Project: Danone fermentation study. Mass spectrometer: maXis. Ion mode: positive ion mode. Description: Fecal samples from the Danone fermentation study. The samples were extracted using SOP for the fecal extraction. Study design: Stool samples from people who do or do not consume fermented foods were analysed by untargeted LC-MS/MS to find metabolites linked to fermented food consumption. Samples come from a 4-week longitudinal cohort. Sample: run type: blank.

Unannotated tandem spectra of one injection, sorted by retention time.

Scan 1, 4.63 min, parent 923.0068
peak_list <- data.frame(productMz = c(229.9242, 245.9353, 247.9311, 250.9097, 256.9689, 321.9258, 341.9379, 365.1374, 433.9471, 545.9620, 565.9680, 566.9437, 677.9782, 678.9749, 789.9888, 790.9822, 862.2195, 923.0127),
  h = c(150, 85, 107, 99, 74, 154, 93, 73, 144, 147, 233, 99, 292, 116, 846, 82, 82, 999))

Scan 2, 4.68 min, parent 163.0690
peak_list <- data.frame(productMz = c(98.9803, 99.0788, 105.0170, 105.0360, 158.9886),
  h = c(211, 183, 387, 999, 150))

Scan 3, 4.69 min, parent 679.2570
peak_list <- data.frame(productMz = c(95.0857, 123.0803, 197.0157, 320.8536, 336.8950, 337.1044, 337.9732, 338.1080, 340.9831, 365.1373, 365.8672, 366.1376, 523.4395, 529.3846, 570.8625, 584.9139, 596.3821, 663.4005),
  h = c(27, 23, 30, 24, 29, 508, 29, 69, 38, 999, 38, 223, 24, 29, 38, 33, 25, 24))

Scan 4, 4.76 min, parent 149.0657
peak_list <- data.frame(productMz = c(83.0917, 105.0333, 130.9340, 132.0028),
  h = c(112, 999, 62, 78))

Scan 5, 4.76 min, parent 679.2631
peak_list <- data.frame(productMz = c(98.0310, 99.0415, 116.9603, 253.0085, 258.9522, 337.1047, 338.1183, 363.0007, 365.1352, 365.2007, 366.1398, 367.1401, 385.0033, 391.9864, 469.0456, 508.7632, 539.9933, 636.3820),
  h = c(29, 31, 39, 27, 29, 418, 64, 30, 999, 29, 217, 39, 23, 24, 32, 32, 30, 28))

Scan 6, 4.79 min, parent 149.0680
peak_list <- data.frame(productMz = c(105.0341, 130.0066),
  h = c(999, 69))

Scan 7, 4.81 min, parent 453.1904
peak_list <- data.frame(productMz = c(136.0302, 136.9304, 140.9607, 192.8913, 215.0177, 243.1005, 313.9838, 319.1101, 343.9807, 347.0005, 355.1965, 367.1757, 368.9028, 449.8546, 450.3091, 451.0345, 451.2376, 453.1903),
  h = c(69, 125, 61, 64, 76, 66, 56, 56, 81, 48, 51, 61, 53, 61, 58, 64, 69, 999))

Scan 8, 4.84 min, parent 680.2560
peak_list <- data.frame(productMz = c(99.9865, 130.9999, 197.1344, 260.8413, 337.1035, 337.9770, 338.1104, 365.1358, 366.1421, 368.1279, 385.8073, 399.0049, 419.4201, 469.0769, 550.8963, 582.8593, 592.0438, 627.4769),
  h = c(32, 29, 32, 53, 488, 34, 133, 999, 243, 38, 35, 35, 36, 39, 32, 37, 40, 36))

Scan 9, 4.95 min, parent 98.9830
peak_list <- data.frame(productMz = c(87.0077, 97.0089, 98.9850),
  h = c(98, 149, 999))

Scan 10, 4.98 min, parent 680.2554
peak_list <- data.frame(productMz = c(131.0833, 244.9758, 245.1905, 324.8460, 337.1055, 338.1039, 365.0588, 365.1357, 366.1436, 367.1368, 410.9937, 462.8835, 479.0793, 497.0077, 528.8765, 532.8755, 607.0502, 625.0788),
  h = c(37, 26, 36, 36, 466, 56, 53, 999, 289, 40, 35, 27, 33, 28, 38, 28, 33, 41))

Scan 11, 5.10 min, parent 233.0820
peak_list <- data.frame(productMz = c(105.0362, 120.0830, 136.9338, 149.0604, 164.9318, 169.0227, 176.9099, 178.9973, 192.8852, 196.9978, 197.0536, 199.9864, 208.8591, 209.0661, 210.0701, 215.0176, 231.1408, 233.0787),
  h = c(113, 41, 41, 49, 54, 68, 37, 89, 41, 41, 70, 49, 43, 183, 33, 45, 66, 999))

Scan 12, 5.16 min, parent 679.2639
peak_list <- data.frame(productMz = c(83.0493, 163.0668, 304.0210, 315.9194, 331.2622, 337.1031, 338.1017, 358.7896, 365.1364, 366.1328, 367.1420, 381.8744, 402.0283, 446.9576, 555.4088, 623.0140, 640.2258, 677.0162),
  h = c(31, 29, 39, 30, 58, 474, 42, 31, 999, 163, 74, 33, 29, 35, 34, 30, 30, 32))

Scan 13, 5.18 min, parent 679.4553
peak_list <- data.frame(productMz = c(196.8982, 277.0475, 336.1228, 337.1047, 337.9724, 338.1072, 365.1373, 365.1838, 366.1385, 366.8775, 465.7917, 478.9836, 483.9789, 573.7336, 622.9380, 624.4278, 639.0043, 679.4590),
  h = c(37, 36, 36, 435, 48, 79, 999, 40, 213, 40, 46, 41, 46, 36, 41, 36, 39, 363))

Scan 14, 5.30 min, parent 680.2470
peak_list <- data.frame(productMz = c(143.0282, 143.1099, 289.1274, 337.1069, 338.1091, 339.0983, 339.1228, 360.8759, 364.1929, 365.1366, 366.1419, 430.9102, 509.9518, 530.9565, 585.0415, 632.9764, 639.5406, 652.9443),
  h = c(34, 38, 24, 665, 193, 51, 43, 54, 32, 999, 236, 33, 26, 25, 29, 27, 24, 29))

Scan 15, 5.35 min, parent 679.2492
peak_list <- data.frame(productMz = c(109.0461, 194.9831, 264.9798, 276.2009, 312.8707, 337.1063, 338.1087, 365.1332, 366.1410, 367.1421, 451.0598, 487.9727, 524.7830, 528.5797, 580.7632, 643.4305, 648.5165, 677.4484),
  h = c(32, 35, 32, 24, 28, 385, 62, 999, 208, 49, 43, 27, 24, 24, 30, 29, 24, 53))

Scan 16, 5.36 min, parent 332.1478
peak_list <- data.frame(productMz = c(105.0344, 106.0325, 118.9214, 149.0606, 150.0611, 187.1432, 188.1445, 193.1406, 249.2283, 252.9188, 254.1075, 275.1680, 276.9504, 307.1562, 308.0648, 308.8951, 312.2646, 330.0475),
  h = c(199, 41, 57, 999, 82, 39, 53, 55, 59, 50, 59, 43, 50, 45, 57, 43, 66, 41))

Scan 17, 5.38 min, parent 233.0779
peak_list <- data.frame(productMz = c(149.0711, 172.9508, 192.0721, 197.0126, 201.1310, 209.0776, 215.0201, 218.0625, 231.0610, 233.0798),
  h = c(75, 44, 66, 66, 64, 61, 141, 44, 66, 999))

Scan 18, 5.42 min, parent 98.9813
peak_list <- data.frame(productMz = c(87.0024, 96.0107, 97.0113, 98.9838),
  h = c(74, 90, 77, 999))

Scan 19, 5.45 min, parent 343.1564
peak_list <- data.frame(productMz = c(104.8515, 105.0336, 131.1230, 149.1349, 163.0299, 163.0493, 163.0756, 164.0788, 190.1283, 193.0453, 238.0913, 247.1183, 261.0374, 285.2129, 324.8886, 327.2872, 328.9172, 341.2077),
  h = c(31, 252, 28, 37, 31, 52, 999, 117, 33, 34, 28, 32, 36, 29, 32, 32, 33, 45))

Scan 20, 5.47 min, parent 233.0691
peak_list <- data.frame(productMz = c(105.0322, 106.0230, 118.9208, 178.9970, 209.0391, 209.9542, 215.0243, 226.9379, 230.1060),
  h = c(880, 666, 476, 571, 999, 452, 856, 571, 642))

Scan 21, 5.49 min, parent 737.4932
peak_list <- data.frame(productMz = c(154.9413, 162.9433, 163.0753, 211.0087, 275.2028, 307.1372, 416.2507, 445.8963, 558.7786, 631.9981, 652.0009, 666.8026, 667.8016, 674.5159, 695.8611, 705.0068, 735.4469, 737.4980),
  h = c(85, 92, 85, 74, 72, 72, 69, 64, 72, 64, 64, 72, 62, 80, 67, 72, 77, 999))

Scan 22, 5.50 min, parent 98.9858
peak_list <- data.frame(productMz = c(87.0007, 87.5044, 97.0296, 98.9848),
  h = c(64, 73, 82, 999))

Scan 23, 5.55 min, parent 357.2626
peak_list <- data.frame(productMz = c(105.0441, 163.0759, 174.8822, 217.9265, 219.1742, 236.8869, 244.9167, 246.9856, 247.9953, 271.9135, 272.0650, 288.9211, 288.9832, 309.1423, 333.1307, 355.0810, 355.2775, 357.2605),
  h = c(64, 249, 81, 41, 41, 62, 37, 37, 37, 48, 48, 48, 50, 48, 44, 68, 201, 999))

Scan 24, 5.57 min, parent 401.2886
peak_list <- data.frame(productMz = c(142.9474, 163.0705, 179.0022, 190.9207, 215.0207, 231.1421, 281.2467, 296.3012, 304.8041, 307.0937, 339.8153, 342.9677, 375.0673, 395.7976, 399.0964, 399.2018, 399.3088, 401.2842),
  h = c(45, 45, 78, 43, 54, 52, 43, 71, 58, 45, 60, 43, 49, 54, 56, 50, 140, 999))

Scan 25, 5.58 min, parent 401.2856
peak_list <- data.frame(productMz = c(151.0767, 169.0171, 172.9575, 254.8452, 303.0408, 314.0376, 318.8925, 332.0016, 338.6714, 353.7309, 355.9692, 357.2345, 389.9954, 391.0120, 399.0809, 399.1451, 399.3044, 401.2882),
  h = c(76, 76, 73, 84, 67, 95, 79, 70, 81, 129, 79, 67, 76, 84, 112, 87, 160, 999))

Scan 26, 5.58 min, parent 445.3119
peak_list <- data.frame(productMz = c(95.0900, 119.0894, 208.8594, 215.0223, 247.2164, 249.0082, 259.0832, 277.9538, 332.2126, 349.9365, 350.8009, 365.0296, 376.2401, 412.0874, 418.9674, 430.3875, 430.9799, 445.3121),
  h = c(68, 58, 61, 94, 58, 48, 56, 56, 51, 61, 56, 91, 76, 81, 48, 48, 86, 999))

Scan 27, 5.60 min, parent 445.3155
peak_list <- data.frame(productMz = c(101.0717, 129.0560, 131.0966, 148.0609, 186.0838, 197.0101, 257.2783, 263.9232, 269.9391, 314.9674, 325.2102, 380.8572, 391.1747, 392.0115, 430.2502, 438.1437, 443.2555, 445.3135),
  h = c(81, 81, 78, 95, 95, 169, 81, 85, 78, 78, 125, 78, 95, 95, 98, 81, 105, 999))

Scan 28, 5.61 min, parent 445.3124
peak_list <- data.frame(productMz = c(119.0634, 150.0645, 197.0145, 208.8482, 238.1125, 256.8975, 310.9889, 340.8212, 345.0623, 364.0073, 365.0237, 371.0803, 399.0618, 402.0810, 404.1399, 407.0491, 413.9992, 445.3108),
  h = c(80, 109, 124, 65, 115, 94, 71, 71, 88, 68, 82, 65, 74, 94, 91, 77, 68, 999))

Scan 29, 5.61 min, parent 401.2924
peak_list <- data.frame(productMz = c(113.9641, 153.0889, 169.0164, 181.0548, 190.9661, 210.8893, 215.0187, 222.9062, 281.1320, 283.0146, 283.2669, 287.0992, 294.3366, 300.9872, 355.0950, 359.2536, 399.3112, 401.2913),
  h = c(80, 83, 142, 104, 118, 100, 111, 86, 152, 83, 73, 93, 73, 138, 100, 80, 228, 999))

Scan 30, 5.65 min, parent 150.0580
peak_list <- data.frame(productMz = c(91.0569, 105.0343),
  h = c(182, 999))

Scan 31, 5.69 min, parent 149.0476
peak_list <- data.frame(productMz = c(89.0659, 105.0338, 144.9824),
  h = c(123, 999, 134))

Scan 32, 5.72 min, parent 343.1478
peak_list <- data.frame(productMz = c(105.0343, 121.0979, 163.0754, 164.0793, 165.0769, 166.9831, 169.1306, 171.9102, 189.1609, 240.2376, 280.9019, 300.0938, 302.8875, 327.0804, 341.1882, 341.2332),
  h = c(228, 30, 999, 114, 22, 44, 44, 33, 39, 86, 37, 61, 27, 26, 30, 38))

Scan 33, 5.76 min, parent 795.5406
peak_list <- data.frame(productMz = c(348.8304, 365.1407, 382.8561, 420.9712, 451.0421, 453.9232, 464.7940, 478.1075, 498.7180, 501.9578, 600.0334, 606.9594, 626.9583, 676.0286, 739.2747, 772.0014, 791.5948, 795.5366),
  h = c(57, 137, 55, 80, 60, 55, 50, 50, 62, 71, 55, 69, 55, 73, 55, 55, 80, 999))

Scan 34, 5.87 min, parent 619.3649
peak_list <- data.frame(productMz = c(136.0068, 149.0419, 156.9314, 204.9227, 212.9238, 216.8729, 251.9305, 290.8615, 291.0656, 302.8349, 399.1664, 430.2737, 441.0493, 512.3348, 572.0378, 574.8464, 590.6374, 619.3646),
  h = c(50, 50, 56, 54, 63, 67, 69, 71, 50, 56, 56, 63, 52, 73, 77, 73, 54, 999))

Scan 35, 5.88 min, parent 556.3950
peak_list <- data.frame(productMz = c(131.0732, 179.1117, 195.0379, 217.0981, 242.2841, 243.2899, 254.8391, 261.9075, 292.0252, 337.1059, 429.0529, 451.0454, 516.4689, 553.0697),
  h = c(71, 76, 82, 52, 999, 264, 46, 60, 90, 308, 73, 93, 65, 52))

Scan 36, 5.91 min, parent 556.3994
peak_list <- data.frame(productMz = c(79.0546, 154.9384, 173.9151, 238.9971, 242.2837, 243.2872, 328.8525, 337.1077, 375.0457, 414.0619, 452.8948, 459.5335, 460.7624, 473.0879, 496.3773, 518.0776, 524.9352, 544.9248),
  h = c(45, 61, 52, 48, 999, 237, 54, 148, 45, 48, 46, 50, 48, 52, 55, 61, 52, 70))

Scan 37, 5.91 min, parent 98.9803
peak_list <- data.frame(productMz = c(87.4849, 90.9516, 96.0098, 98.9837),
  h = c(85, 57, 87, 999))

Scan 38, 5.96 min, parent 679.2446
peak_list <- data.frame(productMz = c(105.0326, 164.9272, 190.9643, 194.8882, 307.9581, 324.0035, 337.0474, 337.1051, 338.1111, 339.1217, 365.0685, 365.1355, 366.1405, 367.1439, 434.9639, 478.7589, 485.0869, 538.7913),
  h = c(28, 30, 33, 27, 26, 28, 28, 433, 116, 49, 36, 999, 191, 53, 31, 27, 28, 28))

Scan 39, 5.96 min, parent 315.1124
peak_list <- data.frame(productMz = c(105.0328, 149.0596, 150.0601, 215.0294),
  h = c(145, 999, 167, 21))

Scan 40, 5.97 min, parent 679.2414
peak_list <- data.frame(productMz = c(197.0113, 227.0255, 248.2551, 250.0213, 299.2109, 337.0314, 337.1049, 337.8841, 338.1086, 339.1158, 364.1517, 365.1367, 366.1384, 398.6930, 471.5361, 610.5069, 634.5127, 667.3219),
  h = c(27, 49, 33, 26, 27, 38, 744, 27, 163, 62, 31, 999, 213, 47, 30, 27, 32, 35))

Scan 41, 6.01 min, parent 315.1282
peak_list <- data.frame(productMz = c(105.0345, 149.0599, 150.0632, 154.9436, 252.9109, 313.3636),
  h = c(101, 999, 183, 27, 25, 26))

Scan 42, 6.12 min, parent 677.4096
peak_list <- data.frame(productMz = c(95.0852, 247.1667, 262.9103, 266.8783, 337.1028, 338.1060, 338.1497, 339.1332, 365.1342, 365.1909, 366.1390, 367.1388, 498.0100, 582.8748, 637.9366, 640.9607, 646.0573, 677.4097),
  h = c(44, 39, 46, 34, 445, 167, 38, 51, 999, 42, 170, 47, 42, 40, 34, 49, 35, 287))

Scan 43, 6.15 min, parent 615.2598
peak_list <- data.frame(productMz = c(131.0692, 220.0923, 275.8236, 337.1041, 338.1120, 339.1179, 346.8694, 355.8287, 395.2697, 411.0696, 416.8120, 466.9582, 518.5330, 548.5202, 566.3671, 567.0081, 578.0687, 591.8005),
  h = c(82, 61, 70, 999, 491, 63, 80, 70, 63, 54, 59, 59, 84, 59, 54, 63, 54, 72))

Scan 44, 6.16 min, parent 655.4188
peak_list <- data.frame(productMz = c(87.0458, 117.0857, 204.1327, 282.8993, 337.1044, 338.1074, 339.1201, 339.8054, 374.9940, 394.8590, 459.8178, 520.1417, 537.8073, 556.8341, 577.3484, 612.9631, 625.9791, 645.3349),
  h = c(207, 75, 66, 63, 999, 828, 149, 63, 61, 63, 86, 66, 80, 72, 63, 127, 97, 61))

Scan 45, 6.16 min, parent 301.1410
peak_list <- data.frame(productMz = c(111.1145, 142.9480, 153.0398, 184.9006, 190.9627, 212.2350, 232.9197, 235.0711, 242.9944, 246.9858, 282.2751, 284.2906, 285.1082, 292.9577, 297.0590, 299.3544, 301.1429),
  h = c(51, 75, 62, 62, 60, 106, 40, 44, 55, 82, 51, 49, 35, 60, 46, 88, 999))

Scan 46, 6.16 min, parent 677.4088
peak_list <- data.frame(productMz = c(177.1273, 337.1049, 338.0490, 338.1151, 361.1940, 365.0458, 365.1374, 365.2699, 366.0066, 366.1408, 400.0871, 479.0754, 597.8192, 631.1935, 632.3917, 646.8958, 661.4504, 677.4167),
  h = c(32, 430, 35, 67, 36, 37, 999, 42, 72, 184, 35, 40, 36, 46, 37, 40, 34, 366))

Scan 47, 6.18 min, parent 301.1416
peak_list <- data.frame(productMz = c(106.0403, 123.1184, 136.9254, 167.1504, 186.8677, 216.0955, 228.9095, 239.2386, 241.1463, 242.2882, 256.9425, 257.9662, 271.0851, 290.0045, 296.8867, 301.1443),
  h = c(60, 77, 104, 60, 70, 114, 54, 141, 94, 74, 60, 70, 97, 101, 74, 999))

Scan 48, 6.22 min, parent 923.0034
peak_list <- data.frame(productMz = c(228.9100, 245.9318, 247.9317, 250.9151, 319.9355, 321.9348, 342.9270, 433.9478, 453.9521, 457.6583, 543.9709, 545.9493, 565.9694, 657.9612, 677.9736, 789.9305, 789.9882, 923.0131),
  h = c(65, 131, 287, 132, 101, 95, 79, 78, 129, 65, 101, 83, 128, 103, 366, 159, 598, 999))

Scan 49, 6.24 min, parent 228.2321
peak_list <- data.frame(productMz = c(88.0743, 90.9791, 102.0908, 105.0327, 116.1076, 127.1070, 130.9708, 133.1028, 139.0783, 152.1153, 163.9658, 171.9354, 190.0994, 210.8973, 228.2337),
  h = c(37, 34, 34, 88, 92, 41, 34, 39, 34, 34, 30, 55, 37, 49, 999))

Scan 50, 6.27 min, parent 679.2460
peak_list <- data.frame(productMz = c(226.1107, 242.1414, 285.0747, 319.2307, 337.1076, 338.1045, 339.1122, 365.1356, 366.1385, 367.1554, 388.8409, 572.7623, 584.7230, 639.0356, 647.4848, 652.0464, 676.4905, 677.4105),
  h = c(26, 44, 34, 59, 558, 128, 24, 999, 144, 32, 31, 26, 28, 46, 36, 34, 35, 99))

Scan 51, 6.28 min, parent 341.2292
peak_list <- data.frame(productMz = c(105.0320, 143.1045, 149.0696, 163.0141, 163.0758, 164.0758, 174.9023, 223.9527, 278.0611, 284.8920, 296.2877, 301.1468, 318.0083, 326.9931, 336.0860, 339.0110, 339.1087, 341.2267),
  h = c(289, 34, 57, 63, 999, 57, 38, 41, 31, 35, 31, 52, 36, 41, 39, 38, 325, 136))

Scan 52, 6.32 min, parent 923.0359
peak_list <- data.frame(productMz = c(175.9870, 229.9214, 247.9307, 250.9173, 268.9273, 321.9276, 337.1008, 338.1132, 359.9428, 433.9432, 453.9523, 565.9534, 566.9824, 677.9688, 678.9830, 789.9350, 789.9869, 790.9893),
  h = c(247, 224, 239, 125, 100, 297, 145, 110, 122, 222, 182, 147, 135, 409, 224, 100, 999, 137))

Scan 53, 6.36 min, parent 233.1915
peak_list <- data.frame(productMz = c(95.0466, 105.0325, 118.9211, 136.9328, 144.0879, 163.0631, 177.1255, 185.0580, 209.0670, 209.1196, 210.8886, 211.0161, 211.9362, 215.0275, 216.0239, 217.1604, 230.9610, 233.1903),
  h = c(90, 61, 74, 64, 58, 90, 74, 64, 186, 77, 71, 84, 77, 74, 80, 202, 61, 999))

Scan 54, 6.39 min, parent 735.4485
peak_list <- data.frame(productMz = c(133.0866, 145.0867, 241.1026, 250.8880, 301.2183, 310.8739, 337.1117, 394.7946, 511.1728, 538.8615, 540.7473, 555.9094, 620.3876, 636.9271, 647.0567, 650.8974, 690.4843, 735.4523),
  h = c(114, 74, 54, 70, 52, 48, 66, 56, 66, 62, 56, 60, 64, 48, 52, 48, 60, 999))

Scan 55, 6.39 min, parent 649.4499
peak_list <- data.frame(productMz = c(337.1066, 338.1049, 451.0473, 516.8270, 649.4464),
  h = c(999, 143, 46, 22, 285))

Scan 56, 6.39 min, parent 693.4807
peak_list <- data.frame(productMz = c(117.9449, 151.1523, 164.9303, 253.0313, 266.8822, 296.8835, 303.8234, 314.1765, 314.8819, 314.9263, 380.9823, 382.8598, 393.8687, 494.1586, 591.9722, 628.6873, 661.1252, 693.4766),
  h = c(73, 89, 82, 105, 79, 122, 66, 69, 76, 66, 86, 96, 109, 102, 82, 69, 73, 999))

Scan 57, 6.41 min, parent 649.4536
peak_list <- data.frame(productMz = c(337.1045, 338.1098, 451.0461, 645.8890, 649.4507),
  h = c(999, 120, 28, 21, 166))

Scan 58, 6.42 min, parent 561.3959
peak_list <- data.frame(productMz = c(105.0224, 133.9730, 217.9736, 262.9157, 308.8762, 339.2814, 360.8660, 361.0005, 371.2244, 376.9824, 390.7928, 394.1674, 415.0840, 463.2470, 465.9642, 515.0253, 543.1652, 561.3979),
  h = c(34, 31, 28, 30, 33, 28, 30, 41, 31, 41, 30, 28, 37, 34, 30, 35, 30, 999))

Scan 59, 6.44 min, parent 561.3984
peak_list <- data.frame(productMz = c(135.0758, 149.0626, 197.0121, 219.9378, 233.1965, 234.1243, 300.8544, 315.0045, 316.8840, 341.1848, 462.9905, 476.8420, 485.1950, 510.4747, 513.7376, 525.3578, 539.4989, 561.3978),
  h = c(60, 46, 39, 43, 54, 58, 62, 50, 41, 62, 56, 74, 70, 54, 48, 54, 43, 999))

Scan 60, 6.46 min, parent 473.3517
peak_list <- data.frame(productMz = c(87.0444, 136.9093, 179.1176, 194.0565, 215.9257, 248.8806, 252.8576, 258.9064, 337.1057, 350.8976, 376.8501, 377.1236, 378.1333, 400.0455, 411.2195, 453.0547, 471.2314, 473.3466),
  h = c(111, 73, 76, 60, 63, 63, 60, 107, 54, 60, 63, 95, 66, 66, 63, 104, 54, 999))
